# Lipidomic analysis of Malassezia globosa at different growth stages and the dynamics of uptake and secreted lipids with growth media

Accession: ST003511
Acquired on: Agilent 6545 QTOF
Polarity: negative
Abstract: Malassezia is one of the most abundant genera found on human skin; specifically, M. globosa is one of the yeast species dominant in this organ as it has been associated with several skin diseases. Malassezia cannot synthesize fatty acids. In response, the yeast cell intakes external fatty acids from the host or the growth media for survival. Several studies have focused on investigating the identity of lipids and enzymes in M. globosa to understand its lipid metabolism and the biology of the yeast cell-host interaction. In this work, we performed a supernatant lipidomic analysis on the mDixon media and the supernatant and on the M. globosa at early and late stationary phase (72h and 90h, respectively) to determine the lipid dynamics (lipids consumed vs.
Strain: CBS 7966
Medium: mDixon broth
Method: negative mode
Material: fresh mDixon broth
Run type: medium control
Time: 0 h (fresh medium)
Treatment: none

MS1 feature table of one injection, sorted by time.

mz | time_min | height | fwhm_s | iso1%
177.001 | 18.25 | 1.1e3 | 8 | -
174.024 | 18.26 | 1.1e3 | 7 | -
462.316 | 18.27 | 1.1e3 | 3 | -
1011.873 | 18.27 | 2.6e3 | 6 | 80
147.009 | 18.27 | 2.1e3 | 18 | -
529.322 | 18.27 | 1.1e3 | 23 | -
429.304 | 18.29 | 1.7e3 | 38 | -
149.004 | 18.29 | 1.6e3 | 3 | -
191.016 | 18.31 | 2.1e3 | 9 | -
172.830 | 18.31 | 1.3e3 | 4 | -
112.007 | 18.32 | 1.5e3 | 2 | -
128.999 | 18.32 | 1.3e3 | 39 | -
159.020 | 18.33 | 1.1e3 | 4 | -
139.008 | 18.34 | 1.7e3 | 3 | -
474.313 | 18.36 | 1.2e3 | 16 | -
207.011 | 18.36 | 1.2e3 | 11 | -
518.321 | 18.37 | 1.0e3 | 11 | -
129.002 | 18.39 | 1.0e3 | 4 | -
247.023 | 18.40 | 1.2e3 | 4 | -
216.016 | 18.40 | 1.0e3 | 7 | -
460.334 | 18.40 | 1.0e3 | 11 | -
189.023 | 18.40 | 1.0e3 | 2 | -
462.313 | 18.41 | 1.5e3 | 19 | -
502.325 | 18.41 | 1.2e3 | 6 | -
501.326 | 18.41 | 1.1e3 | 12 | -
177.016 | 18.42 | 1.0e3 | 5 | -
490.318 | 18.44 | 1.3e3 | 19 | -
159.020 | 18.44 | 9.9e2 | 5 | -
132.868 | 18.45 | 1.3e3 | 18 | -
246.026 | 18.46 | 1.0e3 | 4 | -
223.028 | 18.47 | 2.7e3 | 7 | -
313.079 | 18.47 | 1.5e3 | 6 | -
1463.337 | 18.47 | 1.1e3 | 5 | 105
123.902 | 18.47 | 9.7e2 | 2 | -
165.041 | 18.48 | 2.3e3 | 7 | -
461.330 | 18.48 | 1.4e3 | 3 | -
186.956 | 18.48 | 1.1e3 | 8 | -
220.026 | 18.48 | 1.1e3 | 2 | -
116.928 | 18.50 | 1.8e3 | 3 | -
501.309 | 18.50 | 1.0e3 | 23 | -
168.836 | 18.52 | 1.2e3 | 7 | -
340.205 | 18.52 | 1.1e3 | 8 | -
458.318 | 18.52 | 1.0e3 | 7 | -
109.041 | 18.52 | 9.8e2 | 2 | -
561.329 | 18.53 | 1.0e3 | 4 | -
175.873 | 18.54 | 1.2e3 | 5 | -
118.996 | 18.56 | 1.2e3 | 6 | -
255.234 | 18.57 | 1.0e3 | 5 | -
182.988 | 18.57 | 1.0e3 | 6 | -
246.026 | 18.57 | 1.0e3 | 6 | -
459.315 | 18.58 | 2.3e3 | 7 | -
175.021 | 18.58 | 1.2e3 | 14 | -
501.306 | 18.58 | 1.2e3 | 9 | -
143.901 | 18.58 | 2.6e3 | 10 | -
517.321 | 18.58 | 1.8e3 | 28 | -
142.925 | 18.58 | 1.3e3 | 3 | -
173.009 | 18.58 | 1.1e3 | 5 | -
473.312 | 18.59 | 2.0e3 | 31 | -
504.323 | 18.59 | 1.1e3 | 9 | -
460.334 | 18.59 | 9.6e2 | 16 | -
284.268 | 18.61 | 1.0e3 | 2 | -
219.049 | 18.61 | 1.7e3 | 8 | -
501.324 | 18.61 | 1.1e3 | 8 | -
119.025 | 18.61 | 1.1e3 | 6 | -
460.315 | 18.62 | 2.4e3 | 38 | -
156.014 | 18.62 | 1.7e3 | 2 | -
257.937 | 18.62 | 1.1e3 | 2 | -
461.330 | 18.62 | 1.4e3 | 10 | -
148.008 | 18.62 | 1.1e3 | 7 | -
558.332 | 18.63 | 1.5e3 | 13 | -
206.014 | 18.63 | 1.3e3 | 7 | -
559.329 | 18.64 | 1.6e3 | 32 | -
234.026 | 18.64 | 1.1e3 | 9 | -
503.321 | 18.67 | 1.4e3 | 4 | -
500.309 | 18.67 | 1.0e3 | 12 | -
116.025 | 18.67 | 9.7e2 | 3 | -
490.315 | 18.67 | 1.1e3 | 8 | -
219.028 | 18.68 | 1.2e3 | 13 | -
105.017 | 18.68 | 1.5e3 | 7 | -
247.061 | 18.68 | 1.3e3 | 3 | -
1027.868 | 18.73 | 1.3e3 | 12 | -
118.001 | 18.73 | 1.0e3 | 5 | -
543.318 | 18.74 | 1.5e3 | 1 | -
155.017 | 18.74 | 1.1e3 | 10 | -
858.730 | 18.74 | 2.2e3 | 11 | 36
128.001 | 18.74 | 1.3e3 | 1 | -
761.601 | 18.75 | 1.1e3 | 3 | -
457.300 | 18.76 | 1.2e3 | 5 | -
232.013 | 18.78 | 1.8e3 | 6 | -
233.009 | 18.78 | 1.9e3 | 8 | -
187.003 | 18.79 | 2.1e3 | 6 | -
1375.320 | 18.79 | 1.1e3 | 5 | 111
1378.320 | 18.79 | 1.1e3 | 4 | 60
457.300 | 18.79 | 1.1e3 | 5 | -
186.007 | 18.79 | 1.5e3 | 6 | -
326.189 | 18.81 | 1.3e3 | 2 | -
1377.321 | 18.81 | 1.3e3 | 4 | -
1345.276 | 18.86 | 1.3e3 | 6 | 116
149.005 | 18.87 | 1.2e3 | 5 | -
139.007 | 18.87 | 1.6e3 | 2 | -
297.048 | 18.88 | 1.5e3 | 6 | -
559.328 | 18.88 | 1.0e3 | 15 | -
172.830 | 18.88 | 9.9e2 | 6 | -
216.015 | 18.89 | 1.2e3 | 6 | -
503.322 | 18.92 | 1.0e3 | 6 | -
1012.877 | 18.93 | 2.2e3 | 7 | -
1013.881 | 18.94 | 1.0e3 | 6 | -
461.330 | 18.95 | 1.2e3 | 14 | -
337.207 | 18.96 | 2.0e3 | 11 | -
128.999 | 18.98 | 1.3e3 | 7 | -
415.321 | 18.99 | 1.4e3 | 21 | -
220.027 | 18.99 | 1.4e3 | 2 | -
104.001 | 19.01 | 1.2e3 | 5 | -
123.902 | 19.02 | 1.1e3 | 2 | -
309.175 | 19.02 | 1.0e3 | 8 | -
265.149 | 19.04 | 1.3e3 | 4 | -
175.874 | 19.06 | 1.0e3 | 11 | -
248.025 | 19.06 | 1.0e3 | 5 | -
207.011 | 19.08 | 1.4e3 | 2 | -
134.894 | 19.10 | 1.4e3 | 4 | -
680.622 | 19.13 | 1.6e3 | 5 | -
132.013 | 19.14 | 1.6e3 | 8 | -
189.022 | 19.14 | 1.0e3 | 7 | -
490.318 | 19.15 | 1.2e3 | 7 | -
461.332 | 19.15 | 1.0e3 | 5 | -
513.329 | 19.15 | 1.2e3 | 4 | -
681.625 | 19.15 | 1.2e3 | 4 | -
190.019 | 19.17 | 1.5e3 | 3 | -
206.014 | 19.17 | 9.8e2 | 18 | -
102.005 | 19.18 | 1.3e3 | 5 | -
1310.126 | 19.19 | 1.1e3 | 5 | 99
559.328 | 19.21 | 1.5e3 | 10 | -
294.182 | 19.22 | 1.1e3 | 2 | -
240.061 | 19.22 | 9.8e2 | 7 | -
165.041 | 19.22 | 2.2e3 | 8 | -
216.016 | 19.22 | 9.8e2 | 5 | -
223.028 | 19.23 | 2.1e3 | 5 | -
461.331 | 19.23 | 1.1e3 | 2 | -
313.079 | 19.24 | 1.7e3 | 4 | -
163.003 | 19.25 | 1.3e3 | 12 | -
204.017 | 19.26 | 2.4e3 | 6 | -
160.008 | 19.26 | 1.3e3 | 3 | -
326.188 | 19.26 | 1.3e3 | 2 | -
205.052 | 19.27 | 1.1e3 | 4 | -
543.317 | 19.27 | 9.6e2 | 9 | -
312.172 | 19.28 | 1.0e3 | 4 | -
186.957 | 19.29 | 1.1e3 | 3 | -
162.007 | 19.32 | 1.1e3 | 2 | -
128.002 | 19.32 | 1.1e3 | 4 | -
191.016 | 19.33 | 1.8e3 | 4 | -
157.011 | 19.33 | 1.2e3 | 2 | -
249.021 | 19.33 | 9.8e2 | 8 | -
335.013 | 19.34 | 1.2e3 | 4 | -
149.005 | 19.34 | 1.1e3 | 5 | -
416.326 | 19.35 | 1.8e3 | 11 | -
255.234 | 19.35 | 1.0e3 | 2 | -
112.006 | 19.35 | 1.4e3 | 2 | -
147.009 | 19.36 | 2.1e3 | 3 | -
761.599 | 19.36 | 9.9e2 | 7 | -
461.331 | 19.38 | 1.2e3 | 12 | -
472.317 | 19.38 | 1.1e3 | 4 | -
133.009 | 19.39 | 2.3e3 | 4 | -
472.313 | 19.39 | 1.0e3 | 7 | -
102.005 | 19.40 | 1.3e3 | 2 | -
1158.169 | 19.40 | 1.1e3 | 9 | 111
157.014 | 19.41 | 1.9e3 | 26 | -
218.031 | 19.42 | 1.3e3 | 4 | -
163.004 | 19.43 | 1.2e3 | 11 | -
487.351 | 19.43 | 1.6e3 | 3 | -
174.024 | 19.44 | 9.9e2 | 3 | -
104.997 | 19.44 | 2.3e3 | 18 | -
105.017 | 19.46 | 1.1e3 | 7 | -
782.568 | 19.48 | 1.9e3 | 7 | -
216.015 | 19.48 | 1.1e3 | 7 | -
712.581 | 19.48 | 9.9e2 | 9 | -
714.580 | 19.49 | 1.6e3 | 6 | -
462.314 | 19.49 | 1.4e3 | 27 | -
206.015 | 19.49 | 1.2e3 | 5 | -
128.002 | 19.49 | 1.2e3 | 3 | -
558.332 | 19.49 | 1.1e3 | 15 | -
139.007 | 19.49 | 1.7e3 | 9 | -
530.321 | 19.50 | 1.8e3 | 41 | -
142.925 | 19.51 | 1.1e3 | 6 | -
174.025 | 19.52 | 1.1e3 | 3 | -
502.322 | 19.53 | 1.0e3 | 5 | -
172.830 | 19.53 | 1.2e3 | 5 | -
156.014 | 19.56 | 1.6e3 | 4 | -
235.024 | 19.56 | 1.2e3 | 10 | -
532.321 | 19.57 | 1.3e3 | 8 | -
429.285 | 19.58 | 1.0e3 | 2 | -
218.052 | 19.59 | 9.6e2 | 14 | -
248.969 | 19.60 | 1.0e3 | 3 | -
490.316 | 19.62 | 1.2e3 | 16 | -
429.303 | 19.63 | 1.7e3 | 15 | -
533.322 | 19.63 | 9.9e2 | 3 | -
415.321 | 19.63 | 1.5e3 | 9 | -
128.999 | 19.65 | 1.1e3 | 6 | -
193.010 | 19.68 | 9.7e2 | 3 | -
1419.294 | 19.69 | 2.0e3 | 6 | 103
1307.302 | 19.69 | 1.2e3 | 6 | -
